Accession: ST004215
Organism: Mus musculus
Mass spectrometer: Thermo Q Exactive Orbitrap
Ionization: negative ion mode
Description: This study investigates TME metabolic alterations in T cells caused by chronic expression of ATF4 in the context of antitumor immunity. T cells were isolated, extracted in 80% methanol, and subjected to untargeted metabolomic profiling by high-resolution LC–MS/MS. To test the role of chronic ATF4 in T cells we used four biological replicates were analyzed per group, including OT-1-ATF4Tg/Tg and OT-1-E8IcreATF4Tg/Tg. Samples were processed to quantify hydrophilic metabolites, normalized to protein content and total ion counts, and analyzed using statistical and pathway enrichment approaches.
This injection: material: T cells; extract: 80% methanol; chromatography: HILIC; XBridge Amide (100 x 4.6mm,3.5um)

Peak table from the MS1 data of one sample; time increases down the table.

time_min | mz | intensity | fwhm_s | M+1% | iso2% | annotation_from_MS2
12.67 | 756.046 | 5.9e5 | 20 | - | - |
12.67 | 373.011 | 5.9e5 | 59 | - | - |
12.67 | 417.037 | 5.5e5 | 56 | - | - |
12.70 | 141.193 | 2.4e6 | 11 | 4 | - |
12.73 | 140.840 | 1.8e6 | 16 | - | - |
12.73 | 141.062 | 1.1e6 | 20 | - | - |
12.75 | 140.973 | 1.1e6 | 15 | - | - |
12.78 | 60.017 | 2.2e6 | 7 | - | - |
12.78 | 181.009 | 1.9e6 | 67 | 6 | - |
12.78 | 631.958 | 6.0e5 | 12 | - | - |
12.81 | 89.025 | 2.3e7 | 12 | - | - |
12.81 | 179.038 | 1.2e6 | 8 | - | - |
12.81 | 549.952 | 9.4e5 | 17 | 12 | - |
12.84 | 527.970 | 1.9e6 | 20 | 12 | 3 |
12.84 | 99.006 | 8.9e5 | 77 | - | - |
12.86 | 426.022 | 1.1e6 | 23 | - | - |
12.86 | 252.490 | 6.4e5 | 23 | 15 | - |
12.86 | 293.486 | 6.2e5 | 24 | 29 | - |
12.89 | 99.006 | 8.8e5 | 30 | - | - |
12.89 | 96.969 | 5.9e5 | 8 | - | - |
12.92 | 89.025 | 2.5e7 | 5 | - | - |
12.95 | 505.988 | 3.2e6 | 22 | 11 | 3 |
12.98 | 61.018 | 8.0e5 | 8 | - | - |
13.00 | 121.029 | 1.3e6 | 17 | - | - |
13.03 | 89.025 | 3.1e7 | 19 | - | - |
13.03 | 61.018 | 9.7e5 | 8 | - | - |
13.03 | 74.025 | 8.0e5 | 121 | - | - |
13.09 | 156.991 | 3.4e6 | 31 | - | - |
13.09 | 96.970 | 1.3e6 | 12 | - | - |
13.09 | 178.973 | 5.2e5 | 48 | - | - |
13.17 | 60.017 | 1.8e6 | 5 | - | - |
13.20 | 121.029 | 1.4e6 | 7 | - | - |
13.20 | 90.028 | 1.0e6 | 10 | - | - |
13.26 | 114.056 | 7.0e5 | 7 | - | - |
13.32 | 129.056 | 2.7e6 | 29 | - | - |
13.32 | 96.970 | 1.7e6 | 14 | - | - |
13.32 | 121.029 | 1.5e6 | 7 | - | - |
13.35 | 60.017 | 1.8e6 | 10 | - | - |
13.35 | 504.943 | 6.9e5 | 27 | - | - |
13.35 | 240.977 | 6.3e5 | 27 | 4 | - |
13.35 | 78.959 | 6.1e5 | 22 | - | - |
13.37 | 482.961 | 2.8e6 | 27 | 10 | 4 |
13.37 | 131.091 | 2.1e6 | 24 | - | - |
13.37 | 402.995 | 1.2e6 | 27 | 10 | - | Uridine 5'-diphosphate, C9H14N2O12P2 [M-H]-
13.37 | 114.056 | 7.5e5 | 14 | - | - |
13.37 | 281.972 | 5.7e5 | 26 | 31 | - |
13.43 | 90.028 | 1.1e6 | 5 | - | - |
13.46 | 60.017 | 2.0e6 | 36 | - | - |
13.46 | 133.014 | 1.0e6 | 79 | - | - | C4H5O5-
13.49 | 191.020 | 1.3e6 | 17 | 6 | - | Citric acid, C6H8O7 [M-H]-
13.52 | 89.025 | 3.5e7 | 34 | 3 | - |
13.52 | 90.028 | 1.2e6 | 9 | - | - |
13.52 | 88.041 | 9.2e5 | 24 | - | - | C3H6NO2-
13.55 | 60.017 | 1.9e6 | 17 | - | - |
13.57 | 305.069 | 1.4e6 | 14 | 21 | - |
13.57 | 611.147 | 1.4e6 | 16 | 23 | 10 |
13.63 | 90.028 | 1.1e6 | 10 | - | - |
13.69 | 129.056 | 2.8e6 | 22 | - | - |
13.69 | 96.970 | 1.6e6 | 22 | - | - |
13.69 | 114.056 | 7.2e5 | 14 | 6 | - |
13.72 | 131.091 | 1.8e6 | 12 | - | - |
13.83 | 119.035 | 5.2e6 | 137 | - | - |
13.83 | 121.029 | 1.4e6 | 12 | - | - |
13.86 | 114.056 | 7.6e5 | 14 | - | - |
13.95 | 129.056 | 2.9e6 | 29 | - | - |
13.98 | 89.025 | 3.5e7 | 12 | 3 | - |
14.01 | 481.977 | 1.1e6 | 19 | 11 | 3 |
14.01 | 87.009 | 5.9e5 | 84 | - | - |
14.12 | 156.991 | 3.2e6 | 52 | - | - |
14.18 | 89.025 | 3.5e7 | 9 | - | - |
14.27 | 96.970 | 1.5e6 | 42 | - | - |
14.30 | 121.029 | 1.5e6 | 12 | - | - |
14.30 | 102.020 | 5.3e5 | 10 | - | - |
14.32 | 131.091 | 2.0e6 | 90 | - | - |
14.32 | 60.017 | 1.8e6 | 21 | - | - |
14.32 | 116.035 | 6.7e5 | 45 | - | - |
14.32 | 87.009 | 6.2e5 | 16 | - | - |
14.35 | 90.028 | 1.1e6 | 7 | - | - |
14.35 | 521.983 | 8.7e5 | 28 | 12 | - |
14.41 | 121.029 | 1.4e6 | 10 | - | - |
14.47 | 90.028 | 1.3e6 | 45 | - | - |
14.50 | 114.056 | 7.1e5 | 23 | - | - |
14.53 | 75.009 | 8.0e5 | 48 | - | - |
14.56 | 89.025 | 3.7e7 | 29 | - | - |
14.56 | 116.036 | 5.8e5 | 10 | - | - |
14.58 | 121.029 | 1.4e6 | 9 | - | - |
14.67 | 156.991 | 3.2e6 | 624 | - | - |
14.67 | 60.017 | 1.8e6 | 16 | - | - |
14.73 | 121.029 | 1.4e6 | 16 | - | - |
14.82 | 75.009 | 8.2e5 | 10 | - | - |
14.84 | 89.025 | 3.8e7 | 14 | - | - |
14.84 | 60.017 | 1.7e6 | 12 | - | - |
14.87 | 87.009 | 6.4e5 | 28 | - | - |
14.96 | 96.970 | 1.2e6 | 38 | - | - |
14.99 | 89.025 | 3.9e7 | 23 | 3 | - |
14.99 | 121.029 | 1.4e6 | 40 | - | - |
14.99 | 75.009 | 8.5e5 | 16 | - | - |
14.99 | 87.009 | 6.3e5 | 14 | - | - |
14.99 | 102.020 | 5.5e5 | 14 | - | - |
14.99 | 92.035 | 5.1e5 | 17 | - | - |
15.02 | 60.017 | 1.6e6 | 16 | - | - |
15.22 | 60.017 | 1.6e6 | 24 | - | - |
15.22 | 114.056 | 7.0e5 | 5 | - | - |
15.25 | 114.056 | 7.0e5 | 17 | - | - |
15.34 | 92.035 | 5.1e5 | 31 | - | - |
15.39 | 89.025 | 3.8e7 | 30 | - | - |
15.39 | 129.056 | 3.4e6 | 81 | - | - |
15.39 | 60.017 | 1.7e6 | 31 | - | - |
15.42 | 75.009 | 8.1e5 | 19 | - | - |
15.60 | 130.087 | 3.2e7 | 185 | - | - |
15.60 | 148.061 | 9.8e5 | 778 | - | - | C5H10NO4-
15.60 | 88.041 | 9.8e5 | 130 | - | - |
15.60 | 75.009 | 8.8e5 | 16 | - | - |
15.60 | 87.009 | 7.2e5 | 14 | - | - |
15.60 | 116.035 | 6.9e5 | 49 | - | - |
15.60 | 102.020 | 5.6e5 | 30 | - | - |
15.60 | 92.035 | 5.4e5 | 7 | - | - |
15.63 | 74.025 | 7.4e5 | 87 | - | - |
15.65 | 89.025 | 4.0e7 | 16 | - | - |
15.65 | 96.970 | 1.1e6 | 14 | - | - |
15.77 | 60.017 | 1.6e6 | 12 | - | - |
15.80 | 131.091 | 1.6e6 | 9 | - | - |
15.83 | 119.035 | 5.2e6 | 138 | - | - |
15.83 | 90.028 | 1.4e6 | 10 | - | - |
15.83 | 75.009 | 8.6e5 | 10 | - | - |
15.83 | 116.035 | 6.5e5 | 36 | - | - |
15.83 | 92.035 | 5.3e5 | 7 | - | - |
15.86 | 96.970 | 1.0e6 | 12 | - | - |
15.94 | 89.025 | 4.0e7 | 16 | - | - |
15.94 | 121.029 | 1.4e6 | 29 | - | - |
15.94 | 87.009 | 7.1e5 | 31 | - | - |
15.94 | 114.056 | 6.5e5 | 66 | - | - | C5H8NO2-
16.03 | 75.009 | 8.1e5 | 16 | - | - |
16.17 | 131.091 | 2.0e6 | 66 | - | - |
16.20 | 89.025 | 3.8e7 | 16 | - | - |
16.20 | 61.018 | 7.6e5 | 9 | - | - |
16.26 | 60.017 | 1.5e6 | 10 | - | - |
16.29 | 90.028 | 1.3e6 | 10 | - | - |
16.29 | 87.009 | 6.2e5 | 7 | - | - |
16.32 | 92.035 | 5.4e5 | 12 | - | - |
16.35 | 89.025 | 3.8e7 | 5 | 0 | - |
16.40 | 116.035 | 6.0e5 | 7 | - | - |
16.46 | 89.025 | 4.2e7 | 21 | 3 | - |
16.46 | 129.056 | 3.9e6 | 78 | - | - |
16.46 | 121.029 | 1.4e6 | 16 | - | - |
16.46 | 122.025 | 1.4e6 | 242 | - | - | C6H4NO2-
16.46 | 96.970 | 1.1e6 | 7 | - | - |
16.55 | 75.009 | 8.7e5 | 35 | - | - |
16.58 | 74.025 | 7.2e5 | 52 | 2 | - |
16.58 | 87.009 | 7.1e5 | 47 | - | - |
16.58 | 92.035 | 6.1e5 | 22 | - | - |
16.63 | 89.025 | 4.0e7 | 9 | 3 | - |
16.66 | 121.029 | 1.4e6 | 14 | - | - |
16.66 | 142.051 | 5.6e5 | 59 | - | - |
16.75 | 116.035 | 6.3e5 | 31 | 7 | - |
16.75 | 144.067 | 6.3e5 | 397 | - | - |
16.75 | 102.020 | 5.3e5 | 59 | - | - |
16.78 | 121.029 | 1.4e6 | 22 | - | - |
16.81 | 61.018 | 8.6e5 | 9 | - | - |
16.84 | 89.025 | 3.9e7 | 16 | 3 | - |
16.95 | 116.036 | 5.8e5 | 14 | - | - |
16.98 | 173.104 | 1.7e6 | 31 | 6 | - | C6H14N4O2 [M-H]-
16.98 | 122.025 | 1.3e6 | 14 | - | - | C6H4NO2-
17.01 | 92.035 | 5.6e5 | 19 | - | - |
17.04 | 90.028 | 1.4e6 | 5 | - | - |
17.15 | 75.009 | 9.0e5 | 22 | - | - |
17.18 | 122.025 | 1.4e6 | 17 | - | - | C6H4NO2-
17.21 | 121.029 | 1.4e6 | 23 | - | - |
17.24 | 89.025 | 4.1e7 | 12 | - | - |
17.24 | 88.041 | 8.6e5 | 95 | 4 | - | C3H6NO2-
17.24 | 61.018 | 8.5e5 | 31 | - | - |
17.24 | 142.051 | 5.5e5 | 196 | - | - |
17.27 | 60.017 | 1.6e6 | 16 | - | - |
17.27 | 87.009 | 7.5e5 | 12 | - | - |
17.32 | 131.091 | 1.7e6 | 12 | - | - |
17.38 | 89.025 | 4.1e7 | 10 | - | - |
17.38 | 60.017 | 1.7e6 | 10 | - | - |
17.41 | 75.009 | 8.6e5 | 17 | - | - |
17.44 | 96.970 | 9.2e5 | 9 | - | - |
17.47 | 87.009 | 7.4e5 | 12 | - | - |
17.47 | 102.020 | 5.2e5 | 28 | - | - |
17.56 | 130.087 | 2.9e7 | 43 | - | - |
17.59 | 129.056 | 4.2e6 | 28 | - | - |
17.59 | 121.029 | 1.4e6 | 10 | - | - |
17.59 | 92.035 | 6.0e5 | 14 | - | - |
17.61 | 60.017 | 1.7e6 | 19 | - | - |
17.70 | 131.091 | 1.8e6 | 38 | - | - |
17.70 | 122.025 | 1.3e6 | 35 | - | - | C6H4NO2-
17.70 | 92.035 | 5.8e5 | 19 | - | - |
17.79 | 89.025 | 3.9e7 | 7 | - | - |
17.79 | 60.017 | 1.6e6 | 5 | - | - |
17.82 | 75.009 | 8.2e5 | 17 | - | - |
17.84 | 89.025 | 4.0e7 | 14 | - | - |
17.87 | 60.017 | 1.6e6 | 16 | - | - |
17.87 | 87.009 | 7.1e5 | 31 | - | - |
17.96 | 122.025 | 1.2e6 | 9 | - | - | C6H4NO2-
17.96 | 74.025 | 5.3e5 | 16 | - | - |
17.99 | 96.970 | 1.1e6 | 21 | - | - |
17.99 | 242.080 | 6.0e5 | 97 | - | - | C7H17NO6P-
18.07 | 89.025 | 4.2e7 | 21 | - | - |
18.10 | 130.087 | 2.5e7 | 40 | - | - |
18.10 | 92.035 | 5.5e5 | 9 | - | - |
18.16 | 75.009 | 8.1e5 | 10 | - | - |
18.19 | 122.025 | 1.4e6 | 12 | - | - | C6H4NO2-
18.19 | 87.009 | 7.8e5 | 21 | - | - |
18.19 | 74.025 | 5.4e5 | 17 | - | - |
18.22 | 116.072 | 9.4e6 | 135 | 0 | - | C5H10NO2-
18.22 | 121.029 | 1.4e6 | 28 | - | - |
18.22 | 96.970 | 1.0e6 | 14 | - | - |
18.25 | 75.009 | 8.7e5 | 12 | - | - |
18.28 | 122.025 | 1.4e6 | 9 | - | - |
18.28 | 88.041 | 7.7e5 | 17 | - | - |
18.31 | 89.025 | 3.9e7 | 5 | - | - |
18.36 | 129.056 | 4.3e6 | 22 | - | - |
18.39 | 89.025 | 4.4e7 | 31 | - | - |
18.51 | 129.056 | 4.6e6 | 9 | - | - |
18.51 | 131.091 | 1.6e6 | 21 | - | - |
18.51 | 60.017 | 1.4e6 | 7 | 2 | - |
18.51 | 122.025 | 1.3e6 | 10 | - | - | C6H4NO2-
18.51 | 75.009 | 8.0e5 | 9 | - | - |
18.59 | 92.035 | 6.5e5 | 19 | - | - |
18.65 | 129.056 | 4.7e6 | 9 | - | - |
18.65 | 131.071 | 4.0e6 | 346 | - | - |
18.65 | 121.029 | 1.5e6 | 9 | - | - |
18.65 | 122.025 | 1.4e6 | 9 | - | - |
18.65 | 87.009 | 7.7e5 | 9 | - | - |
18.74 | 130.087 | 2.3e7 | 43 | 6 | - | C6H12NO2-
18.74 | 87.009 | 8.3e5 | 9 | - | - |
18.74 | 92.035 | 6.4e5 | 14 | - | - |
18.77 | 89.025 | 4.7e7 | 17 | 3 | - |
18.77 | 121.029 | 1.6e6 | 19 | - | - |
18.77 | 122.025 | 1.5e6 | 10 | - | - |
18.77 | 75.009 | 8.4e5 | 10 | - | - |
18.77 | 103.040 | 6.3e5 | 368 | - | - | C4H7O3-
18.77 | 88.041 | 6.3e5 | 12 | - | - |
18.80 | 60.017 | 1.6e6 | 29 | - | - |
18.85 | 89.025 | 4.5e7 | 14 | - | - |
18.94 | 129.056 | 5.0e6 | 19 | - | - |
18.94 | 122.025 | 1.4e6 | 9 | - | - |
18.94 | 131.091 | 1.4e6 | 14 | - | - |
18.94 | 87.009 | 7.8e5 | 16 | - | - |
19.08 | 75.009 | 7.9e5 | 16 | - | - |
19.11 | 89.025 | 4.2e7 | 5 | - | - |
19.11 | 121.029 | 1.6e6 | 9 | - | - |
19.11 | 88.041 | 5.6e5 | 7 | 4 | - |
19.23 | 60.017 | 1.5e6 | 12 | - | - |
19.34 | 88.041 | 5.8e5 | 40 | - | - | C3H6NO2-
19.37 | 89.025 | 4.4e7 | 19 | - | - |
19.37 | 119.035 | 5.9e6 | 83 | 5 | 28 |
19.37 | 129.056 | 5.4e6 | 24 | - | - |
19.37 | 131.091 | 1.3e6 | 9 | - | - |
19.37 | 96.970 | 1.1e6 | 35 | - | - |
19.37 | 87.009 | 7.9e5 | 7 | - | - |
19.37 | 92.035 | 6.3e5 | 17 | - | - |
19.40 | 60.017 | 1.5e6 | 16 | - | - |
19.46 | 89.025 | 4.4e7 | 9 | - | - |
19.46 | 130.087 | 2.0e7 | 7 | - | - |
19.46 | 75.009 | 7.8e5 | 7 | - | - |
19.49 | 129.056 | 5.6e6 | 7 | - | - |
19.49 | 121.029 | 1.7e6 | 21 | - | - |
19.49 | 122.025 | 1.4e6 | 7 | - | - | C6H4NO2-
19.49 | 87.009 | 8.3e5 | 9 | - | - |
19.55 | 119.035 | 6.3e6 | 10 | - | - |
19.58 | 89.025 | 4.5e7 | 12 | 4 | - |
19.61 | 130.087 | 2.0e7 | 50 | 6 | - | C6H12NO2-
19.63 | 87.009 | 9.0e5 | 24 | 4 | 10 |
19.66 | 60.017 | 1.6e6 | 12 | - | - |
19.69 | 75.009 | 7.6e5 | 26 | - | - |
19.72 | 131.091 | 1.2e6 | 14 | - | - |
19.72 | 92.035 | 6.3e5 | 16 | - | - |
19.81 | 89.025 | 4.7e7 | 23 | 0 | - |
19.81 | 129.056 | 6.5e6 | 31 | - | - |
19.81 | 121.029 | 1.8e6 | 12 | - | - |
19.81 | 60.017 | 1.5e6 | 12 | - | - |
19.81 | 122.025 | 1.5e6 | 104 | - | - | C6H4NO2-
19.92 | 60.017 | 1.5e6 | 19 | - | - |
19.92 | 88.041 | 5.1e5 | 28 | - | - | C3H6NO2-
19.98 | 92.035 | 6.7e5 | 17 | - | - |
20.01 | 96.970 | 1.2e6 | 23 | - | - |
20.07 | 89.025 | 4.6e7 | 9 | 3 | - |
20.07 | 87.009 | 8.6e5 | 21 | - | - |
20.07 | 103.040 | 6.9e5 | 151 | 5 | - | C4H7O3-
20.12 | 89.025 | 4.4e7 | 28 | 0 | - |
20.12 | 121.029 | 1.8e6 | 30 | - | - |
20.12 | 60.017 | 1.5e6 | 16 | - | - |
20.12 | 131.091 | 1.2e6 | 12 | - | - |
20.12 | 115.040 | 8.3e5 | 275 | 5 | - | C5H7O3-
20.12 | 75.009 | 7.5e5 | 14 | - | - |
20.18 | 191.020 | 8.6e6 | 7 | 6 | 1 | Citric acid, C6H8O7 [M-H]-
20.21 | 92.035 | 5.5e5 | 7 | - | - |
20.24 | 61.018 | 6.2e5 | 9 | - | - |
20.33 | 96.970 | 2.3e6 | 18 | - | - |
20.33 | 201.025 | 6.2e5 | 39 | 11 | 13 |
20.33 | 92.035 | 5.4e5 | 18 | - | - |
20.48 | 60.017 | 1.3e6 | 19 | - | - |
20.53 | 121.029 | 1.5e6 | 7 | - | - |
20.62 | 130.087 | 9.9e6 | 50 | - | - | C6H12NO2-
20.62 | 96.970 | 1.2e6 | 7 | - | - |
20.68 | 60.017 | 1.2e6 | 37 | - | - |
20.68 | 87.009 | 7.0e5 | 32 | - | - |
20.92 | 89.025 | 3.0e7 | 9 | - | - |
20.92 | 121.029 | 1.7e6 | 36 | - | - |
21.01 | 96.970 | 1.1e6 | 18 | - | - |
21.16 | 89.025 | 2.8e7 | 14 | - | - |
21.31 | 89.025 | 2.8e7 | 12 | 3 | - |
21.34 | 60.017 | 1.2e6 | 25 | - | - |
21.46 | 89.025 | 2.8e7 | 20 | - | - |
21.48 | 60.017 | 9.5e5 | 11 | - | - |
21.54 | 119.035 | 8.8e6 | 122 | - | - |
21.57 | 121.029 | 1.5e6 | 18 | - | - |
21.69 | 121.029 | 1.5e6 | 15 | - | - |
21.69 | 90.028 | 8.1e5 | 7 | - | - |
21.72 | 122.025 | 8.0e5 | 45 | - | - |
21.85 | 89.025 | 2.5e7 | 11 | 3 | - |
21.85 | 87.009 | 5.9e5 | 16 | - | - |
21.88 | 130.087 | 6.5e6 | 74 | - | - | C6H12NO2-
21.88 | 60.017 | 1.1e6 | 13 | - | - |
21.97 | 89.025 | 2.2e7 | 25 | - | - |
21.97 | 121.029 | 1.5e6 | 38 | - | - |
22.33 | 89.025 | 2.2e7 | 13 | - | - |
22.33 | 60.017 | 1.2e6 | 7 | - | - |
22.33 | 87.009 | 5.1e5 | 14 | - | - |
22.42 | 90.028 | 7.7e5 | 23 | - | - |
22.54 | 90.028 | 6.3e5 | 5 | - | - |
22.66 | 89.025 | 1.9e7 | 34 | 3 | - |
22.69 | 121.029 | 1.4e6 | 77 | - | - |
22.96 | 130.087 | 5.1e6 | 108 | 6 | - | C6H12NO2-
22.96 | 90.028 | 5.5e5 | 27 | - | - |
22.99 | 60.017 | 1.1e6 | 18 | - | - |
23.11 | 89.025 | 1.6e7 | 11 | - | - |
23.24 | 60.017 | 1.1e6 | 26 | - | - |
23.27 | 89.025 | 1.5e7 | 26 | - | - |
23.63 | 89.025 | 1.4e7 | 17 | 0 | - |
23.91 | 89.025 | 1.2e7 | 13 | - | - |
23.91 | 60.017 | 1.0e6 | 11 | - | - |
23.97 | 121.029 | 1.2e6 | 24 | - | - |
24.31 | 89.025 | 1.1e7 | 18 | - | - |
24.43 | 121.029 | 1.1e6 | 9 | - | - |
24.73 | 89.025 | 1.3e7 | 13 | - | - |
24.73 | 121.029 | 1.6e6 | 20 | - | - |
24.85 | 124.040 | 6.1e5 | 18 | - | - |
24.94 | 90.028 | 5.8e5 | 27 | - | - |
